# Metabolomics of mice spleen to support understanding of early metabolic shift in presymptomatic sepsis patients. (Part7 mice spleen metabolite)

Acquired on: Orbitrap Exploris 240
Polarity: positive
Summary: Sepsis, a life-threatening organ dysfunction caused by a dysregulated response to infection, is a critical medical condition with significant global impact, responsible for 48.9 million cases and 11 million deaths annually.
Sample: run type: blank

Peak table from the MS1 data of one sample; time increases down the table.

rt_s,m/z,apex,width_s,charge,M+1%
71,272.881,1.8e4,16,-,-
72,181.951,4.1e4,14,-,-
72,309.870,2.2e4,14,-,-
72,244.886,1.9e4,16,-,-
72,408.787,1.6e4,16,-,-
73,677.335,7.2e4,4,-,-
73,660.308,3.5e4,4,-,-
73,138.981,2.0e4,65,-,-
73,112.051,1.9e4,18,-,-
73,130.982,1.8e4,7,-,-
73,97.101,1.6e4,51,-,-
74,135.081,1.8e5,3,-,-
74,107.086,5.9e4,3,-,-
74,253.017,5.4e4,3,-,-
74,152.086,5.4e4,3,-,-
74,113.107,3.6e4,4,-,-
74,88.070,3.3e4,3,-,-
74,106.086,2.8e4,9,-,-
74,294.884,4.1e4,16,-,-
74,92.996,2.2e4,69,-,-
75,158.977,2.1e4,15,-,-
75,131.975,1.8e4,50,-,-
76,363.790,5.8e4,15,-,-
76,152.972,2.5e4,14,-,-
76,93.980,2.4e4,54,-,-
76,90.964,2.1e4,57,-,-
76,349.811,1.7e4,56,-,-
76,121.065,1.5e4,36,-,-
77,104.107,2.3e5,4,-,-
77,235.894,2.3e4,21,-,-
77,168.066,1.6e4,56,-,-
77,150.113,2.6e4,6,-,-
77,478.839,2.4e4,16,-,-
77,129.998,2.1e4,15,-,-
78,119.086,2.6e4,69,-,-
78,416.816,1.6e4,16,-,-
80,180.967,3.1e4,15,-,-
80,164.128,2.9e4,4,-,-
80,130.981,1.7e4,3,-,-
80,177.972,2.8e4,41,-,-
